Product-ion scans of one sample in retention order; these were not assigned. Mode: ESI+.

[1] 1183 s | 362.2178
mass/charge,Relative intensity
345.1866,1.000
344.3084,0.354
97.0663,0.168
99.0405,0.151
113.0449,0.139
157.0756,0.134
101.1174,0.129
327.2128,0.091
115.0417,0.079
302.1848,0.079
123.1299,0.076
243.2545,0.075
303.2595,0.066
141.1518,0.048
171.0821,0.048
326.2132,0.047
316.2534,0.042
260.2181,0.041

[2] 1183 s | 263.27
mass/charge,Relative intensity
132.1384,1.000
245.1535,0.031

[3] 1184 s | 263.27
mass/charge,Relative intensity
132.1180,1.000
245.1889,0.154
146.1683,0.023

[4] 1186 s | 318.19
mass/charge,Relative intensity
301.1436,1.000
157.0275,0.369
99.0359,0.209
300.2699,0.156
97.0620,0.146
283.0893,0.116
113.0088,0.096
169.0492,0.094
115.0704,0.062
127.1614,0.059
243.1949,0.057
101.0691,0.054
109.1335,0.047
125.0451,0.041
241.0837,0.039
111.1434,0.038
165.0414,0.037
183.1641,0.033

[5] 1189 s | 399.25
mass/charge,Relative intensity
299.1530,1.000
199.0685,0.155
399.2461,0.137
381.2784,0.077
255.1380,0.022

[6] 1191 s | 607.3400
mass/charge,Relative intensity
551.3733,1.000
589.5056,0.654
477.3215,0.281
547.3951,0.270
549.2695,0.250
590.3766,0.177
519.3878,0.164
598.3177,0.155
588.6790,0.129
561.3307,0.113
363.2824,0.099
495.3138,0.098
537.5469,0.094
435.0107,0.088
377.2953,0.087
533.2067,0.084
419.3524,0.083
493.4355,0.078

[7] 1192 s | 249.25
mass/charge,Relative intensity
132.1261,1.000
118.1028,0.273
231.0987,0.225
203.1472,0.059
189.1140,0.037
191.1114,0.033
207.1506,0.028
221.1855,0.025
187.1958,0.024
232.1070,0.021

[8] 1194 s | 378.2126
mass/charge,Relative intensity
360.2717,1.000
361.2953,0.864
99.0748,0.588
157.1546,0.533
97.1033,0.337
115.0798,0.255
248.1499,0.254
123.0430,0.248
113.0040,0.226
320.1256,0.186
111.0628,0.178
318.2538,0.148
141.1270,0.145
343.1966,0.139
95.0899,0.133
342.2423,0.110
332.3583,0.102
169.2090,0.092

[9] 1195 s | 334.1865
mass/charge,Relative intensity
317.2264,1.000
316.2574,0.744
171.2002,0.373
101.0464,0.344
169.1642,0.246
215.1888,0.229
113.0525,0.213
99.0946,0.181
299.1837,0.170
157.1697,0.162
123.0934,0.157
109.1069,0.138
274.2765,0.114
111.1237,0.110
167.0331,0.104
141.0929,0.095
290.3611,0.091
131.0783,0.089

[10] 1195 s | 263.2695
mass/charge,Relative intensity
132.1384,1.000
245.1530,0.027
245.2262,0.022

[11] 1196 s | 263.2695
mass/charge,Relative intensity
132.1069,1.000
245.1723,0.148

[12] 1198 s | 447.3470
mass/charge,Relative intensity
290.1483,1.000
141.0997,0.872
289.1261,0.653
142.1345,0.548
431.2029,0.340
85.0773,0.326
308.2099,0.305
99.1014,0.257
430.4472,0.212
307.2033,0.162
318.2366,0.113
413.3193,0.096
169.0829,0.092
100.0467,0.081
148.9895,0.080
371.1253,0.070
412.7133,0.057
123.1087,0.051

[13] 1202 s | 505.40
mass/charge,Relative intensity
113.0596,1.000
309.3685,0.881
97.0647,0.837
344.3746,0.796
191.9265,0.748
412.8217,0.708
102.0581,0.652
274.7225,0.632
172.8915,0.619
189.2235,0.609

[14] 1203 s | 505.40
mass/charge,Relative intensity
487.3494,1.000
488.4130,0.297
445.3793,0.250
447.3683,0.143
496.8541,0.121
469.3438,0.113
375.2422,0.110
461.3623,0.098
459.4254,0.083
417.3356,0.074
331.3022,0.066
470.2856,0.065
300.2190,0.057
391.2744,0.057
431.2757,0.055
443.3491,0.052
373.2232,0.051
446.2779,0.050

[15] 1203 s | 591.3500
mass/charge,Relative intensity
133.0860,1.000
573.5607,0.855
255.1215,0.809
123.0419,0.682
95.0852,0.671
109.1011,0.586
181.0840,0.556
352.3369,0.555
292.2346,0.514
329.1550,0.485
137.0580,0.454
195.1010,0.441
251.1285,0.421
211.0932,0.420
327.0577,0.395
97.0645,0.384
157.0881,0.381
193.0848,0.379

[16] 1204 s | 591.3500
mass/charge,Relative intensity
573.4102,1.000
574.4638,0.381
533.2690,0.200
461.3532,0.199
531.5475,0.195
503.2636,0.147
582.8504,0.113
555.5927,0.104
517.4713,0.095
515.4513,0.075
491.3835,0.074
545.6862,0.072
403.3648,0.071
529.5813,0.068
255.1123,0.067
459.3398,0.058
477.3527,0.058
401.2742,0.054

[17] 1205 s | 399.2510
mass/charge,Relative intensity
299.1840,1.000
199.0922,0.162
381.3551,0.089
255.2084,0.021
353.2911,0.020

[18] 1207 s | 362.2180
mass/charge,Relative intensity
345.1279,1.000
344.1891,0.319
302.2175,0.158
99.0104,0.138
157.0143,0.114
327.1862,0.104
97.1051,0.102
113.0386,0.093
101.1226,0.087
141.0928,0.078
111.0885,0.068
232.1804,0.064
275.1340,0.060
115.1088,0.057
181.2037,0.053
123.0785,0.052
285.1942,0.044
260.2328,0.044

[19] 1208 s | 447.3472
mass/charge,Relative intensity
290.1037,1.000
141.0903,0.963
289.0976,0.657
142.1476,0.472
85.0795,0.351
431.2975,0.335
308.1450,0.306
99.1239,0.287
307.2961,0.218
430.3669,0.191
413.1808,0.129
169.1089,0.094
149.0086,0.076
318.2164,0.074
371.2941,0.062
115.1348,0.049
157.0197,0.047
123.0245,0.043

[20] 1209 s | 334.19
mass/charge,Relative intensity
317.2539,1.000
316.2538,0.848
99.1307,0.273
169.1723,0.252
299.2698,0.204
115.1277,0.197
167.1803,0.153
215.1892,0.149
109.1029,0.147
125.0682,0.145
137.1100,0.118
298.1296,0.103
155.1316,0.103
111.1262,0.096
203.2337,0.085
288.2614,0.080
123.1536,0.080
274.2595,0.080

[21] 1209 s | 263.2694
mass/charge,Relative intensity
132.1384,1.000
245.1530,0.021

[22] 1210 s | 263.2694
mass/charge,Relative intensity
132.0833,1.000
245.1577,0.147
146.1403,0.026

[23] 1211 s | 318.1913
mass/charge,Relative intensity
301.1922,1.000
157.0111,0.376
97.0895,0.156
169.0981,0.144
283.1806,0.113
243.1568,0.112
115.1330,0.094
113.0614,0.065
123.1264,0.057
203.1636,0.054
143.0271,0.054
125.1532,0.052
127.0586,0.049
141.1037,0.049
155.0744,0.048
165.2154,0.043
255.2241,0.041
171.1066,0.039

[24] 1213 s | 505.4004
mass/charge,Relative intensity
487.3700,1.000
488.3215,0.419
445.3300,0.241
447.2975,0.181
408.4141,0.147
469.3846,0.146
470.3279,0.138
496.8831,0.131
461.2379,0.130
459.4714,0.122
417.2132,0.119
444.4406,0.086
331.2449,0.082
277.1492,0.080
375.2608,0.079
391.2349,0.070
269.2226,0.069
429.3694,0.067

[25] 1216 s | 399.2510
mass/charge,Relative intensity
299.1798,1.000
199.1010,0.150
381.3358,0.085
255.1740,0.023
353.3542,0.022

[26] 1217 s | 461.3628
mass/charge,Relative intensity
289.1360,1.000
303.1569,0.860
141.1108,0.804
443.4082,0.661
155.1194,0.542
307.2378,0.342
444.2860,0.275
401.1880,0.219
321.2564,0.206
442.7349,0.151
415.2707,0.104
387.2299,0.098
403.2434,0.093
417.3037,0.089
149.0166,0.088
113.1031,0.084
255.1659,0.083
329.2718,0.079

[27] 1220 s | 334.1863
mass/charge,Relative intensity
317.2033,1.000
316.2101,0.829
299.0422,0.329
101.0800,0.280
169.0825,0.244
215.0635,0.217
113.0735,0.176
131.1197,0.170
274.2293,0.168
149.1548,0.144
111.0750,0.142
109.0662,0.141
271.1866,0.138
157.1816,0.119
203.2531,0.101
204.2100,0.097
290.1985,0.097
123.1304,0.091

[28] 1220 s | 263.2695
mass/charge,Relative intensity
132.1384,1.000
245.1534,0.023
245.2270,0.020

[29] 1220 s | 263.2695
mass/charge,Relative intensity
132.1283,1.000
245.1266,0.142

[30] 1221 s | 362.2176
mass/charge,Relative intensity
345.1586,1.000
344.3574,0.423
157.0657,0.152
99.0907,0.149
97.0680,0.139
123.0188,0.119
302.2497,0.119
113.1157,0.100
101.0514,0.098
327.0883,0.081
343.6542,0.077
111.0810,0.075
132.1166,0.072
232.2067,0.066
93.0849,0.063
326.1464,0.060
299.1738,0.059
141.1328,0.049

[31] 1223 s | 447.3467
mass/charge,Relative intensity
290.1697,1.000
141.1352,0.979
289.1451,0.679
142.1116,0.588
431.2092,0.433
85.1077,0.358
308.1977,0.320
99.0998,0.257
307.2740,0.192
430.3448,0.189
413.1622,0.127
169.1158,0.084
86.1177,0.083
318.2244,0.074
149.0804,0.065
150.0499,0.049
157.0366,0.049
204.2078,0.041

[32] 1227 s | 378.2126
mass/charge,Relative intensity
360.2919,1.000
361.1736,0.959
99.0543,0.397
157.1593,0.383
115.1317,0.351
248.2187,0.307
101.1262,0.291
113.0529,0.286
141.0993,0.274
318.1872,0.239
111.1469,0.220
109.0518,0.200
123.1588,0.197
343.3260,0.158
336.2805,0.140
171.1065,0.130
95.0975,0.113
290.2516,0.112

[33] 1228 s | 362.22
mass/charge,Relative intensity
345.2511,1.000
344.3088,0.410
99.1268,0.243
157.1060,0.131
327.2107,0.122
115.0110,0.096
232.1680,0.093
123.0914,0.089
101.0923,0.084
343.4092,0.074
113.1222,0.072
132.1622,0.061
302.1407,0.055
311.2856,0.051
260.1267,0.050
153.1058,0.049
215.1375,0.049
109.0623,0.047

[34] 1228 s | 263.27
mass/charge,Relative intensity
132.1384,1.000
245.1532,0.029
245.1182,0.022
245.2265,0.020

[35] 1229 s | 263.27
mass/charge,Relative intensity
132.1481,1.000
245.2265,0.133

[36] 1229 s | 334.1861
mass/charge,Relative intensity
317.1969,1.000
316.2185,0.856
157.1296,0.281
115.1326,0.267
171.0791,0.259
215.0786,0.252
97.0723,0.249
99.0883,0.177
299.2760,0.167
149.0910,0.167
123.0907,0.165
113.1545,0.151
298.1968,0.145
204.1924,0.143
169.0466,0.137
131.0525,0.130
267.0918,0.114
274.2005,0.113

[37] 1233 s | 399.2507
mass/charge,Relative intensity
299.1240,1.000
199.0658,0.164
381.2390,0.090
255.1527,0.022
353.2839,0.021

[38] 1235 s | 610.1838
mass/charge,Relative intensity
355.0705,1.000
221.0847,0.310
285.0098,0.221
281.0514,0.188
400.9851,0.149
149.0451,0.146
299.0622,0.135
415.0374,0.115
266.9995,0.108
239.0953,0.105
418.9969,0.046
344.9771,0.043
147.0660,0.040
326.9661,0.027
283.2636,0.023

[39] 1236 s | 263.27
mass/charge,Relative intensity
132.1383,1.000
245.1538,0.025

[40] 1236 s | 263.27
mass/charge,Relative intensity
132.1371,1.000
245.1781,0.158
217.1851,0.021

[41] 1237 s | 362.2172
mass/charge,Relative intensity
345.1521,1.000
344.1890,0.515
157.1290,0.142
99.0660,0.137
101.1231,0.131
97.1354,0.108
327.1844,0.098
113.0513,0.093
302.1791,0.089
115.1011,0.075
123.0833,0.065
317.1992,0.057
303.2693,0.051
141.0959,0.050
232.2189,0.049
169.0205,0.042
326.2464,0.042
243.2354,0.039

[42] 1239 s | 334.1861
mass/charge,Relative intensity
316.2651,1.000
317.1387,0.766
171.1547,0.316
215.2684,0.254
97.0992,0.217
169.1145,0.206
299.1395,0.180
111.0675,0.166
115.1393,0.126
113.1412,0.117
109.1017,0.107
187.1906,0.104
125.1189,0.104
157.1957,0.096
131.1101,0.086
185.1930,0.085
151.1155,0.081
306.3653,0.076

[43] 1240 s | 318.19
mass/charge,Relative intensity
301.1199,1.000
157.0267,0.383
318.1942,0.365
99.0219,0.222
300.1964,0.173
283.1016,0.151
97.0545,0.128
242.9634,0.092
101.0847,0.091
109.0473,0.074
169.0757,0.072
115.0494,0.068
113.0821,0.064
183.1398,0.054
258.1378,0.051
123.0605,0.046
126.9943,0.041
111.1111,0.041

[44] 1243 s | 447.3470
mass/charge,Relative intensity
141.1107,1.000
290.1481,0.974
289.0377,0.781
142.1107,0.435
85.0725,0.352
99.0816,0.348
308.1155,0.311
431.3200,0.299
430.4081,0.281
307.2568,0.209
413.1967,0.113
100.1283,0.112
86.1167,0.104
149.0422,0.098
318.2314,0.080
371.2953,0.070
169.1213,0.063
97.1165,0.046

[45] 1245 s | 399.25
mass/charge,Relative intensity
299.2038,1.000
199.1105,0.152
381.3043,0.080
353.3659,0.025
255.2892,0.022

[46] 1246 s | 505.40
mass/charge,Relative intensity
487.3662,1.000
488.3869,0.284
445.3585,0.249
496.8601,0.176
447.2815,0.168
417.3067,0.152
375.2970,0.136
470.2937,0.119
469.2863,0.118
459.3246,0.105
443.3659,0.089
335.2645,0.084
391.2048,0.083
431.2913,0.072
373.1888,0.067
403.3893,0.063
461.3484,0.062
305.0199,0.060

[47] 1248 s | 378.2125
mass/charge,Relative intensity
360.3381,1.000
361.1812,0.955
99.1118,0.367
248.1455,0.331
113.1224,0.295
115.0461,0.287
97.1089,0.263
123.1467,0.242
141.1442,0.222
343.1573,0.189
157.0838,0.170
342.2890,0.166
95.0618,0.165
101.0839,0.152
137.1146,0.126
231.1917,0.121
195.1843,0.116
333.0966,0.100

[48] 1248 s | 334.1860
mass/charge,Relative intensity
316.2256,1.000
317.1497,0.738
101.1259,0.200
171.1083,0.189
113.1299,0.186
299.1208,0.185
97.1206,0.182
169.0449,0.181
115.1303,0.158
274.0866,0.128
167.0645,0.128
99.1197,0.119
203.1390,0.108
166.1730,0.106
141.1759,0.106
149.0427,0.101
181.1112,0.096
298.1596,0.093

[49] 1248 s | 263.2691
mass/charge,Relative intensity
132.1385,1.000
245.1533,0.027
146.1543,0.020

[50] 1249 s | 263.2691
mass/charge,Relative intensity
132.1126,1.000
245.1559,0.142
146.0913,0.028

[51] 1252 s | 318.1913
mass/charge,Relative intensity
301.1434,1.000
157.0842,0.298
99.1109,0.177
300.1162,0.161
283.1629,0.122
97.0229,0.115
169.1111,0.080
243.0559,0.069
113.0324,0.066
101.0663,0.056
109.0603,0.048
125.0959,0.048
183.2077,0.046
95.0925,0.043
141.0405,0.039
155.0300,0.037
127.1005,0.033
273.2739,0.033

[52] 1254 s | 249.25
mass/charge,Relative intensity
132.1211,1.000
118.1209,0.306
231.1314,0.230
203.2080,0.052
191.0992,0.039
189.1805,0.037
207.1205,0.035
221.2480,0.029
161.1426,0.027
187.1322,0.024

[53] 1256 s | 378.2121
mass/charge,Relative intensity
360.2606,1.000
361.2718,0.819
99.1057,0.468
115.0760,0.412
157.1125,0.379
248.2474,0.264
111.0793,0.262
123.1089,0.212
101.1124,0.201
318.2271,0.171
343.2107,0.163
231.2361,0.127
109.1300,0.102
331.1150,0.089
290.3223,0.088
342.2796,0.084
332.2619,0.081
226.2217,0.078

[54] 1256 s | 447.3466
mass/charge,Relative intensity
290.1415,1.000
141.0862,0.935
289.1066,0.757
142.1466,0.410
431.2254,0.356
85.0895,0.346
308.2057,0.345
99.0909,0.311
307.1202,0.194
430.3713,0.174
318.2113,0.133
86.1176,0.076
169.1209,0.075
149.0232,0.075
413.0585,0.069
403.1247,0.064
157.0182,0.061
150.0593,0.044

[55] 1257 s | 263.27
mass/charge,Relative intensity
132.1384,1.000
245.1537,0.032
146.1542,0.023

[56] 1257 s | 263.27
mass/charge,Relative intensity
132.1509,1.000
245.1877,0.127
146.1708,0.034

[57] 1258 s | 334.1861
mass/charge,Relative intensity
317.1917,1.000
316.2665,0.923
215.2273,0.338
101.0664,0.315
113.0805,0.296
169.1224,0.286
299.1249,0.279
157.1497,0.265
171.0819,0.249
123.0957,0.243
97.0819,0.236
167.0313,0.188
149.0646,0.177
288.1875,0.162
274.2299,0.161
115.0520,0.156
99.1272,0.141
109.1111,0.138

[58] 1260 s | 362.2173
mass/charge,Relative intensity
345.2171,1.000
344.2981,0.456
99.0822,0.162
97.1222,0.142
113.0489,0.125
115.1180,0.103
327.1927,0.100
302.2027,0.098
101.0680,0.083
243.1476,0.080
111.1410,0.072
299.2746,0.063
230.7455,0.050
191.1573,0.046
151.1534,0.041
317.3350,0.041
181.1863,0.040
275.2366,0.040

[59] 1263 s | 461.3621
mass/charge,Relative intensity
461.3685,1.000
443.2870,0.450
303.1373,0.433
289.1588,0.386
141.0871,0.377
155.0929,0.318
99.1138,0.219
444.2606,0.206
307.1679,0.204
85.0833,0.165
321.2946,0.160
401.1935,0.126
403.2801,0.066
149.1144,0.062
405.3418,0.056
425.3706,0.054
255.1339,0.052
329.1739,0.043

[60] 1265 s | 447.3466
mass/charge,Relative intensity
141.0649,1.000
290.1335,0.948
289.1108,0.678
142.1300,0.515
85.0736,0.329
431.2312,0.309
99.1164,0.306
308.2524,0.273
307.1982,0.209
430.3077,0.185
318.2364,0.107
100.1012,0.097
86.0872,0.097
148.9984,0.096
413.3191,0.082
403.3088,0.063
169.1829,0.058
115.0964,0.052

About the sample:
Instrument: LTQ Velos ETD
Run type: blank
Method: LC-MS/MS lipidomics positive mode
Project: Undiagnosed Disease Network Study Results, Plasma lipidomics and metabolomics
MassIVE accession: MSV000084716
